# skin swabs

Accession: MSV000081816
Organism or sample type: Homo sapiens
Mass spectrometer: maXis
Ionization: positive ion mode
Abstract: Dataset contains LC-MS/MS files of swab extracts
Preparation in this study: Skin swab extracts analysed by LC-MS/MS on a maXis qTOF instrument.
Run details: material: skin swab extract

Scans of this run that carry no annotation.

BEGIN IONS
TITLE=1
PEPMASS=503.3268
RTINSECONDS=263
87.0436 65
133.0831 65
205.1420 71
249.1479 64
262.1247 49
268.1904 57
442.1625 56
450.3011 57
459.3404 100
460.2332 61
479.2269 49
485.3206 49
487.3513 64
501.3704 97
END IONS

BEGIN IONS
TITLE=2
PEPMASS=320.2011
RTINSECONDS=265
93.0548 63
134.0841 14
157.0962 13
162.9925 12
211.1297 19
255.2026 14
258.2252 11
266.1282 13
285.1667 100
301.2210 19
303.1821 33
303.2192 19
312.1021 12
318.2107 12
END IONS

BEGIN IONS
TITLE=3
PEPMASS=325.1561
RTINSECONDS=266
106.9695 59
154.0888 25
165.0657 63
166.0958 70
178.9547 100
199.0202 42
229.1920 53
243.1664 50
244.1732 59
255.9317 67
281.0947 65
287.1979 46
301.8804 42
305.1387 40
END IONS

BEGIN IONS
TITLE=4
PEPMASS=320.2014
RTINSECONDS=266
93.0522 52
105.0724 22
139.1113 23
193.1224 33
247.1973 23
265.0716 29
273.1868 58
274.1921 25
275.2378 24
283.2066 26
285.1689 100
301.1453 26
301.2284 25
318.3118 24
END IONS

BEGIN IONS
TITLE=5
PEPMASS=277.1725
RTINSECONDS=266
111.0812 8
149.0234 28
161.1268 36
185.0798 31
186.0910 30
218.1133 24
231.1223 13
231.1734 100
232.1866 9
233.1276 13
258.2246 26
259.1687 14
275.1266 19
275.1592 18
END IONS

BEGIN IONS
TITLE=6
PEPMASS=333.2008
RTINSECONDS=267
199.1394 85
211.1442 77
225.1250 63
229.1558 67
229.2048 66
257.1865 70
269.1815 73
271.1971 100
287.1985 81
289.2146 78
315.1601 70
315.1997 73
317.2137 60
331.1857 95
END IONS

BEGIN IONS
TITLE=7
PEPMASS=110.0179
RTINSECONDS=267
98.8868 33
99.0129 100
110.0187 83
END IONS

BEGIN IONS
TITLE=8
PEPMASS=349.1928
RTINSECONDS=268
83.0832 44
167.1427 39
173.9971 34
200.1598 39
207.1351 40
243.1360 67
245.1172 35
257.1962 35
285.1841 100
286.1803 40
301.1851 32
331.1933 64
333.2203 44
334.2198 41
END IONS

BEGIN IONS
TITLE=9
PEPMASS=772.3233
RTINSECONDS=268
133.0850 17
187.0732 13
193.0463 14
341.0626 17
385.0881 100
386.0893 25
429.1146 39
473.1451 20
517.1632 19
655.0845 11
755.3052 15
756.3042 14
769.4989 48
770.4897 49
END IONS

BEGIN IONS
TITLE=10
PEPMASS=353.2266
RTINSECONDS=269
159.1189 13
173.1304 12
207.1381 14
219.1366 16
243.2119 23
271.2032 27
287.2026 32
289.2136 100
290.2198 17
317.2100 29
333.2124 23
335.2234 89
336.2302 16
353.2290 22
END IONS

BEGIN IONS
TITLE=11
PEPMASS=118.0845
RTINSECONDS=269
118.0876 100
118.1466 10
118.2181 3
END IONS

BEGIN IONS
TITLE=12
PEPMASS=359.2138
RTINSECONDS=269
135.1196 11
254.2232 15
254.9841 21
273.2173 12
301.2144 13
312.0697 13
316.1244 18
321.1737 12
339.1883 16
341.2133 23
341.2617 14
342.8506 15
357.1993 100
359.2130 40
END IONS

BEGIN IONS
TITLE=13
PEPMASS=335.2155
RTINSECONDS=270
109.1027 16
145.1012 14
159.1160 28
163.1446 15
201.1644 21
243.2100 57
261.2213 43
271.2057 89
273.2223 17
289.2143 100
307.2308 51
315.1936 14
317.2092 29
333.2191 14
END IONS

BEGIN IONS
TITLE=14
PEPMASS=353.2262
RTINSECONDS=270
159.1165 13
203.1732 10
243.2085 31
244.2175 8
261.2208 22
271.2053 25
272.2087 9
289.2145 100
290.2214 13
307.2260 42
317.2090 10
335.2204 93
336.2223 21
353.2292 8
END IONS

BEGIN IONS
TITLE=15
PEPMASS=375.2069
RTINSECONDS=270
103.0744 2
161.1197 3
270.2370 7
271.2064 3
272.2160 4
279.1777 3
289.1786 3
299.1998 2
317.2270 3
333.1978 2
335.2232 3
373.1910 5
373.3906 5
375.2116 100
END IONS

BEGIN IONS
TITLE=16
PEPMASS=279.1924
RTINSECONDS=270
156.9922 48
159.1187 100
161.0873 43
191.0826 54
207.0706 39
208.0714 35
215.1762 55
216.1775 12
261.1789 14
263.0830 46
END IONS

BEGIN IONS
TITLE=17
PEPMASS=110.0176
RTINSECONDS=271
89.5067 27
98.5113 100
END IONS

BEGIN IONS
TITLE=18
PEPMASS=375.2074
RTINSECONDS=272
89.0575 3
169.0942 6
191.1276 3
195.1049 3
212.2381 5
245.1403 4
249.1212 3
259.2025 4
293.1017 3
311.1961 5
357.7541 4
360.2182 3
373.1848 6
375.2127 100
END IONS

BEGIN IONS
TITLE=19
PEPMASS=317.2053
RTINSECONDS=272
119.0878 38
123.1188 29
154.0791 42
163.1098 26
175.1149 25
187.1575 39
201.2020 33
228.1569 33
228.1907 33
255.2251 31
271.2059 50
281.1863 41
301.1845 26
317.2079 100
END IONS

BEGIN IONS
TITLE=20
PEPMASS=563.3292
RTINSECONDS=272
89.0604 100
133.0852 57
177.1132 24
188.0982 27
193.0502 65
228.1210 45
237.0742 32
243.1585 36
325.1298 23
360.7032 23
382.6724 25
393.3241 27
498.6792 31
539.2368 23
END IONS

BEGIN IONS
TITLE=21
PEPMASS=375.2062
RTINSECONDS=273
227.9707 48
229.1211 55
229.1997 39
240.8430 14
255.0628 47
289.2129 58
296.2301 44
308.2167 34
315.2571 61
327.1925 100
335.2223 85
359.2122 66
359.3109 32
373.1887 98
END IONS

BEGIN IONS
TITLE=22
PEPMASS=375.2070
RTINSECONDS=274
172.0899 11
177.1085 12
183.0829 13
208.0924 11
223.1494 12
261.1049 12
265.1623 10
313.2216 11
320.2590 11
333.2029 10
353.2336 15
359.1723 12
373.1949 67
375.2115 100
END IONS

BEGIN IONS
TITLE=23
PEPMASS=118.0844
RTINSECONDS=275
118.0867 100
118.1192 15
END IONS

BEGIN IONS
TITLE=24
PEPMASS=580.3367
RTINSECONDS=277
89.0604 11
117.0882 6
124.0797 5
133.0846 6
134.0904 6
193.0491 11
209.1050 4
228.1191 100
229.1234 6
237.0767 5
373.1973 14
375.2075 8
376.2315 6
416.1977 5
END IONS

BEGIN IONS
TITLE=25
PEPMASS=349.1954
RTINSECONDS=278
107.0874 5
173.1344 7
185.1305 6
189.1621 5
205.1231 7
241.1944 10
259.2049 7
269.2087 5
287.1961 12
304.2047 12
305.2101 7
331.1951 7
333.2042 100
349.1940 9
END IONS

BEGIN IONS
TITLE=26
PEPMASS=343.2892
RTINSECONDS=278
240.2308 100
241.2345 15
END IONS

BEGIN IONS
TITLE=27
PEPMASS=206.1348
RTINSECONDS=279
76.0753 8
103.0731 3
112.0704 4
170.1106 6
188.1283 11
206.1378 100
END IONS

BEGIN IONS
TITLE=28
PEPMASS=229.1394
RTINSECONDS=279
105.0686 50
133.0581 39
133.1009 46
147.1208 98
174.0935 43
177.1245 8
188.0596 60
193.1193 62
194.1266 44
210.0515 37
211.1330 100
213.0720 43
226.8836 12
END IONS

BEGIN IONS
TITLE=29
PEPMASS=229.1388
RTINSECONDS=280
105.0720 7
109.0640 11
133.1009 25
137.0596 7
147.1160 37
148.1223 6
151.0736 9
165.1236 16
165.1476 7
175.1129 16
193.1207 95
194.1246 11
211.1339 100
212.1348 15
END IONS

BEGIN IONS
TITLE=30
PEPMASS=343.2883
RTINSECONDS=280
97.0998 4
109.1010 5
147.1312 7
167.1407 4
183.1769 5
240.2321 100
241.2317 12
255.0669 4
257.2207 4
261.1854 4
295.0841 5
301.0646 6
314.1466 4
341.1668 4
END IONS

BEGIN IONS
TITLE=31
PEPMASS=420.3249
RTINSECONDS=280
100.0737 3
146.0809 6
194.0712 3
206.1364 12
213.1199 4
226.1877 3
242.2609 3
252.1469 8
253.1688 3
270.2434 4
271.1706 3
349.2023 3
373.0407 3
420.3305 100
END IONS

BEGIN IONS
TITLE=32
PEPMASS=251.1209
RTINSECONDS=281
123.0155 1
159.0038 3
194.0706 4
206.1561 5
208.0757 4
211.0231 2
218.1152 4
225.1102 3
251.1235 100
END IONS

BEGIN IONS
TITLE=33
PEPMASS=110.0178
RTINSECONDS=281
87.1086 18
87.5069 20
98.5089 27
99.5157 27
110.0204 100
END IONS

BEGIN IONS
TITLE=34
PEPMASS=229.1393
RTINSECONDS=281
105.0687 4
133.1002 20
137.0584 4
147.1165 32
148.1219 3
155.0703 3
165.1264 14
175.1116 8
183.1354 3
193.1217 100
194.1227 6
211.1319 80
212.1347 6
229.1415 28
END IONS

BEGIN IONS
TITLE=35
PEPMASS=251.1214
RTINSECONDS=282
183.0782 8
183.1082 9
198.0342 3
206.1402 9
207.1781 5
251.1241 100
END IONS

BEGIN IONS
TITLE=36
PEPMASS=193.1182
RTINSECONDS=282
91.0599 23
109.0646 24
133.1012 36
134.1075 17
147.1150 38
161.8996 5
174.1096 22
175.1141 14
193.1218 100
END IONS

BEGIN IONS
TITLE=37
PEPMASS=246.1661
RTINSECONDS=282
125.1260 55
147.1106 54
149.1313 70
158.1186 12
165.1287 73
193.1198 84
204.0263 42
211.1315 100
213.0806 96
229.1407 58
229.1708 54
END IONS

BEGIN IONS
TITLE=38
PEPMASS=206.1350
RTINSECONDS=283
76.0773 3
77.0796 3
142.1219 3
170.1178 3
188.1276 15
206.1367 100
END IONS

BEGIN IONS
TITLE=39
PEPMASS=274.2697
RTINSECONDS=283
106.0555 2
145.0650 3
151.1451 2
207.1174 2
212.2376 1
213.0077 1
221.2311 2
227.1757 2
256.1354 1
256.2093 2
256.2635 2
257.1461 1
257.2214 2
274.2723 100
END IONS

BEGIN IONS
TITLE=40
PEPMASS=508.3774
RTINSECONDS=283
87.0443 2
102.0670 2
146.0853 4
147.1014 4
188.1248 2
190.1096 2
234.1334 7
251.1742 2
254.2465 2
270.2321 3
294.1761 3
340.1973 3
408.2926 3
508.3811 100
END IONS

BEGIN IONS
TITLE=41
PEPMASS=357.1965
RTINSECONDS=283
100.1093 70
173.0415 42
187.9449 52
228.1163 39
239.1301 41
261.1837 61
274.2273 61
297.2479 34
302.2176 100
319.1994 54
327.1640 58
329.8810 50
339.1627 34
339.2099 40
END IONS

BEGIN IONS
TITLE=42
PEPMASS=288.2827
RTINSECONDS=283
135.1102 50
160.1210 39
185.0999 60
195.1386 58
215.1785 40
228.1128 87
235.2028 100
239.1124 42
241.2458 42
252.1542 58
261.1794 54
271.1600 30
273.1432 46
286.2677 34
END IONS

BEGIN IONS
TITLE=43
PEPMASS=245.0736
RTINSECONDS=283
152.9981 19
163.1292 12
165.0079 15
198.2146 16
203.1081 19
229.1378 17
245.0756 100
END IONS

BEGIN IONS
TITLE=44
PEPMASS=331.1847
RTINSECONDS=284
150.0675 15
161.0600 31
179.0476 17
187.1115 22
226.1652 19
227.1434 15
243.1706 14
270.2375 17
285.1803 100
286.1884 14
287.2028 26
313.1904 22
313.9388 16
331.1885 53
END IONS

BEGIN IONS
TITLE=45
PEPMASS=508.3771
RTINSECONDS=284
103.0759 13
121.0738 8
133.0849 9
146.0806 11
159.1182 8
187.1062 8
190.1137 12
228.1218 11
294.1882 8
308.7050 9
322.1845 9
348.6790 8
383.0366 7
508.3831 100
END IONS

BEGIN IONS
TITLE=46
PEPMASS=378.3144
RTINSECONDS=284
149.1010 3
183.0999 3
191.1432 3
206.1415 4
223.1490 3
256.2629 5
281.0673 3
286.2736 27
298.1302 4
361.2126 4
361.2402 3
376.3158 6
376.3450 3
378.3195 100
END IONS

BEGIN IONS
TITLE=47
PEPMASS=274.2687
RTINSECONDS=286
105.0546 9
106.0866 11
145.0559 10
158.0652 8
172.0795 14
212.2365 100
213.2359 17
221.1920 7
245.2268 10
255.1991 13
END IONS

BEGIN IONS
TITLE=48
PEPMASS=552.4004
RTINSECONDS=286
146.0751 8
204.0792 9
228.1252 12
237.0699 10
289.2100 7
338.2169 7
373.9987 7
391.1671 7
396.8282 7
421.8816 8
441.2771 7
543.8033 6
545.2761 8
552.4066 100
END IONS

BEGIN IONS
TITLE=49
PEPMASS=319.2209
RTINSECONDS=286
125.0595 25
127.0814 24
133.1058 26
179.1054 22
181.1277 24
255.2101 66
271.1807 24
272.2052 30
273.2216 100
274.2111 23
275.1961 29
301.2128 75
317.2104 51
319.2253 59
END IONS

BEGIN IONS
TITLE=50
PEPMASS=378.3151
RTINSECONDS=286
195.1174 4
221.0835 3
242.2457 21
247.0309 6
251.0914 4
286.2711 13
289.9046 4
303.1314 3
319.2079 5
337.1472 4
361.2109 6
376.2162 14
376.3660 4
378.3191 100
END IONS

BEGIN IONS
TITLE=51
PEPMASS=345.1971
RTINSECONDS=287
90.0592 2
132.1016 1
177.0871 1
265.1602 1
283.1661 2
287.1221 2
291.1994 2
301.1727 3
303.1957 2
327.1476 1
327.2100 2
329.1732 2
343.1895 3
345.2021 100
END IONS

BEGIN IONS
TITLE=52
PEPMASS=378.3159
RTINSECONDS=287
105.0665 10
171.1180 10
200.1528 11
215.1031 9
215.1385 9
242.2448 17
243.2137 11
273.2377 10
302.0334 10
315.2026 10
376.1615 10
376.2056 10
376.2575 10
378.3200 100
END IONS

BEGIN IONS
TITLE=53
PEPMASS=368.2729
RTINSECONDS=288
89.0613 17
107.0857 34
161.0666 14
167.1035 100
167.1426 18
201.1192 15
241.1936 19
257.1863 17
259.2007 27
281.0995 19
303.1900 24
323.2185 42
324.2282 27
349.1941 25
END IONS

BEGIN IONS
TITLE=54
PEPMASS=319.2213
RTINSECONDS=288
123.1183 7
163.1111 7
173.1311 10
191.1425 8
193.1208 10
199.1453 18
212.2344 18
255.2103 52
256.2141 11
273.2210 98
274.2224 26
301.2168 47
302.2202 12
319.2257 100
END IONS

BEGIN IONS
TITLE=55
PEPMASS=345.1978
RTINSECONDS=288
123.0761 2
161.0753 2
225.1301 2
226.2155 2
240.2284 2
273.1104 2
299.0469 2
300.1673 2
309.1347 2
316.1907 2
322.1577 2
327.1705 2
343.1834 4
345.2029 100
END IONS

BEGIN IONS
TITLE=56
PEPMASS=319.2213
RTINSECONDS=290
163.1450 11
175.1101 14
199.1496 23
215.1413 16
253.1949 28
255.2093 43
271.2036 38
272.2039 24
273.2205 90
274.2236 18
300.1978 11
301.2123 21
317.2090 100
319.2220 39
END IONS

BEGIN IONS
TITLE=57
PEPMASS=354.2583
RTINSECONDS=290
95.0849 35
159.1185 67
161.1428 51
191.1557 42
253.1921 40
255.2096 100
271.1780 35
271.2060 42
273.2162 77
317.2127 41
318.2136 70
335.2191 55
337.2600 54
352.1736 37
END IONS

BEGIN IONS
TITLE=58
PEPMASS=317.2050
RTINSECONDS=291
197.1352 6
211.1467 10
215.1427 19
216.1451 6
243.2099 6
255.2065 8
261.1506 7
271.2048 48
272.2068 9
273.2179 10
280.2598 17
299.1994 9
315.1928 8
317.2097 100
END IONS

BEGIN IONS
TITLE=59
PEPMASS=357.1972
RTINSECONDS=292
97.0648 48
174.1387 42
205.1399 53
213.0620 49
215.1362 48
226.2270 43
237.1567 40
274.2281 40
291.2242 47
292.2288 44
321.2097 100
322.1202 45
341.2128 52
355.1670 87
END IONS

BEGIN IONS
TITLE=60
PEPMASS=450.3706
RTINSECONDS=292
89.0591 30
121.0379 10
226.1026 10
254.2167 25
256.2624 48
257.2614 13
294.2371 10
300.2867 100
301.2852 15
324.2682 18
369.2725 11
395.1918 10
415.2813 10
433.3723 18
END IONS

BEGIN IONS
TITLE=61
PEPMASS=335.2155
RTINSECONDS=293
113.0955 24
169.1002 20
175.1486 19
185.1324 34
197.1300 11
201.1622 15
253.1941 25
271.2059 100
272.2063 27
273.2210 13
289.2153 53
299.1990 12
307.2259 23
317.2100 26
END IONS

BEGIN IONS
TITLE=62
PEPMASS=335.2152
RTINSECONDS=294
113.0946 14
145.1019 9
155.0838 8
173.1348 9
176.1530 11
185.1337 9
219.1326 8
253.1932 19
271.2047 100
273.2188 16
289.2133 27
307.2234 29
317.2076 44
335.2182 74
END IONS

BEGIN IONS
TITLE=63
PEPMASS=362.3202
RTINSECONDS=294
157.0784 2
163.1463 3
171.1126 2
212.2348 44
213.2393 7
214.2476 2
226.2161 5
273.1542 2
277.0998 3
356.0897 2
360.1786 2
360.2713 2
360.7410 2
362.3254 100
END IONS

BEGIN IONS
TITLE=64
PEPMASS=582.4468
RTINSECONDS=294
103.0741 22
193.0546 17
240.2664 17
256.2658 26
278.1910 17
300.2861 34
301.2935 22
344.3090 25
345.1958 38
375.2166 25
388.3454 90
389.3429 22
432.3662 100
476.3848 17
END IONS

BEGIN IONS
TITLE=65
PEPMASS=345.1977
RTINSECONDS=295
89.0546 13
164.0693 7
167.0275 10
172.0049 9
250.2128 7
255.1587 8
259.1252 9
270.2433 8
304.2412 7
308.2181 9
319.2679 9
329.1952 9
343.1824 9
345.2010 100
END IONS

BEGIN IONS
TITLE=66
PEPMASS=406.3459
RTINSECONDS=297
98.9846 2
133.0990 2
167.0625 1
173.1348 2
183.1683 2
193.0483 2
212.2363 31
213.2415 4
221.1382 2
253.1984 2
263.1789 2
373.2718 1
395.2645 2
406.3503 100
END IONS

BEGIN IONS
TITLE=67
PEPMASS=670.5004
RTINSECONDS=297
133.0855 5
177.1098 5
193.0478 4
224.2414 2
240.2693 5
291.1320 2
388.3417 6
389.3396 3
429.1084 4
432.3642 7
433.3732 5
476.3965 13
477.3916 7
670.5069 100
END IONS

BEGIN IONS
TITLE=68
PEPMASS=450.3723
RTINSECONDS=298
87.0452 1
101.0941 1
133.1010 1
183.1652 1
199.0506 1
212.2354 29
213.2377 6
250.1687 1
255.2165 1
283.1635 1
337.1180 1
385.0929 1
411.3055 1
450.3772 100
END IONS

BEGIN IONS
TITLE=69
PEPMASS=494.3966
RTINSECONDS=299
133.0863 5
177.1242 7
212.2363 30
213.2388 5
217.1186 3
223.1561 4
241.1792 4
359.7216 3
408.1846 3
417.2939 3
430.2748 4
475.3080 3
487.3085 4
494.4037 100
END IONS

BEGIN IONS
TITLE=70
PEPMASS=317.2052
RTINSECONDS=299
113.0631 14
161.0916 13
167.0188 17
177.1679 14
215.1740 18
229.1521 16
233.1210 13
253.2002 22
257.1635 17
271.2020 81
273.2213 28
289.2151 13
301.2171 38
317.2094 100
END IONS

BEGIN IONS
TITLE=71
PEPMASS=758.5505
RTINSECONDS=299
133.0845 95
187.1435 53
237.0729 59
243.1573 62
256.2668 52
374.2013 49
375.2178 52
432.3648 100
476.3877 76
511.3329 62
520.4333 80
525.8981 57
560.2904 52
608.4651 49
END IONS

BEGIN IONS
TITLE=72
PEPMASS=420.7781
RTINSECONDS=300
89.0362 29
133.0843 21
161.1225 30
239.2180 16
251.1672 21
308.7310 28
351.2146 17
362.2988 19
385.0998 18
398.2841 17
401.2572 24
409.7849 27
419.1776 24
419.2433 100
END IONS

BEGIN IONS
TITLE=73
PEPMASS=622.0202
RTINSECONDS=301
103.0374 37
133.0892 87
188.0964 54
228.1232 100
237.0701 42
269.9306 57
373.9666 46
380.1754 38
393.9702 44
455.9904 43
530.3589 47
547.2448 44
597.2886 40
620.4150 42
END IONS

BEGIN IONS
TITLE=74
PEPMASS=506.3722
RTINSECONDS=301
133.0869 46
225.1590 34
233.0694 33
351.2151 31
357.2796 32
381.2344 30
395.2889 31
423.3182 30
435.3134 41
436.3407 30
453.3348 100
454.3365 42
498.3612 36
504.2800 32
END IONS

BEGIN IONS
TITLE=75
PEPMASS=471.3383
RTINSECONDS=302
172.0913 49
191.1807 37
193.0499 100
206.1398 52
248.2285 44
350.1942 39
386.1499 38
408.3328 54
429.1167 77
438.3184 51
453.3456 69
456.2994 43
460.8043 44
469.3292 37
END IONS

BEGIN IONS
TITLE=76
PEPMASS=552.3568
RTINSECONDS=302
149.0233 52
150.0237 3
193.0489 100
194.0569 9
341.0607 10
342.0667 7
359.0706 5
385.0905 56
386.0926 16
387.1062 4
511.3405 4
533.1063 12
534.1084 5
552.3646 5
END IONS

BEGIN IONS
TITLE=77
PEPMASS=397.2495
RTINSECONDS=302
95.0842 18
115.9575 20
175.1108 18
196.1317 21
214.1600 20
281.1915 18
289.2144 20
317.2570 21
320.2333 30
341.1939 44
347.7054 18
357.2025 100
357.3692 28
375.1842 27
END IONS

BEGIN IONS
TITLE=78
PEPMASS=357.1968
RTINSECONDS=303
185.1387 75
190.0056 65
194.1286 72
204.9821 84
244.9918 75
271.2127 100
286.0422 71
295.0344 90
295.1822 57
297.0284 64
309.0091 65
314.0322 57
317.2128 98
341.0717 63
END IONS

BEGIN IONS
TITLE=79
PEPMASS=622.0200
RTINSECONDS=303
193.0479 6
206.0551 3
254.9221 4
331.9613 4
332.9454 4
351.9475 3
393.9700 4
423.1169 4
455.9807 5
475.9847 4
540.0159 5
577.7554 5
619.3893 4
622.0281 100
END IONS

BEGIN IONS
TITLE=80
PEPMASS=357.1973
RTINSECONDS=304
122.0952 4
149.0263 3
196.1442 4
214.1795 4
251.0355 5
251.1864 6
254.1946 3
274.2338 3
286.0312 3
295.0287 4
317.2202 7
339.1906 12
355.2350 4
357.2003 100
END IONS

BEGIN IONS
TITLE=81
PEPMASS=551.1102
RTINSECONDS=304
103.0378 17
133.0857 12
149.0253 66
187.1483 13
193.0488 100
194.0534 16
228.1201 27
265.2295 13
295.1887 18
385.0944 93
429.3584 13
527.2570 13
533.1231 22
534.1024 17
END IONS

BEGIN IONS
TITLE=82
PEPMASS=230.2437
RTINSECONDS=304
153.0769 10
169.1516 8
171.0584 9
173.1516 9
176.9719 9
186.1106 10
188.9749 6
228.2727 8
230.2442 100
END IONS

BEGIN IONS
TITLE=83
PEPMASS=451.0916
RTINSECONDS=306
81.0306 10
86.0717 13
89.0561 10
203.0604 8
212.2024 8
239.0850 7
239.1478 10
315.1386 9
369.2740 7
386.2811 8
399.3002 10
435.2790 8
449.2567 10
451.0974 100
END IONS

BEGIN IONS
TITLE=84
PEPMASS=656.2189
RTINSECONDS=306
155.0661 10
175.0943 10
193.0456 27
228.1199 100
237.0751 10
263.2006 13
313.1777 15
327.1876 10
355.1560 11
357.2086 24
451.0978 34
452.0930 10
653.3905 16
654.3905 22
END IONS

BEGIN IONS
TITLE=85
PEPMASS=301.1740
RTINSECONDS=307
143.0872 6
157.1015 9
158.1032 8
201.1562 5
206.1217 7
228.1371 6
231.1400 5
253.0417 6
255.1754 14
255.2100 6
285.1900 6
299.0912 9
299.1672 7
301.1771 100
END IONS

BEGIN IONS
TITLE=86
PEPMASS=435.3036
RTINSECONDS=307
153.0955 36
219.1638 33
228.1241 100
229.1261 53
257.2376 30
293.2026 35
343.1471 41
381.2780 37
387.1096 30
398.2745 36
399.3037 58
412.2785 32
417.2973 82
433.1305 42
END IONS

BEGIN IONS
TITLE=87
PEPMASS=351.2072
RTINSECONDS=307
124.1257 23
145.0996 24
167.1066 24
187.1024 24
208.2281 24
213.1597 28
235.1333 21
259.2007 23
269.1905 24
287.2020 100
315.2005 40
317.2167 22
333.2080 24
335.2191 41
END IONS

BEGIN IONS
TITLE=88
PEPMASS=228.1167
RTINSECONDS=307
188.0916 17
228.1178 100
END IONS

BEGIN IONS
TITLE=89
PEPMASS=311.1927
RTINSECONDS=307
98.9835 100
113.1293 13
143.0146 48
169.1903 15
231.8500 15
238.0961 14
245.8616 18
271.2064 18
275.1590 7
275.1924 17
280.1659 22
292.1353 18
292.1937 19
309.1773 19
END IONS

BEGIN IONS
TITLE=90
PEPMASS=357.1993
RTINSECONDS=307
89.0588 43
167.1061 29
187.9930 26
223.1337 37
228.1347 35
229.1249 26
256.2201 25
292.1905 24
297.2043 24
311.2823 34
313.2441 28
355.1929 65
355.2209 32
357.1955 100
END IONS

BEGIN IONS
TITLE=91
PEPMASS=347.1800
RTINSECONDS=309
140.0663 38
159.1426 34
177.1700 35
213.1604 28
218.0910 27
219.1011 62
231.1028 100
240.1486 27
245.1120 45
308.0554 29
325.1639 31
329.1959 36
331.1907 46
345.1980 98
END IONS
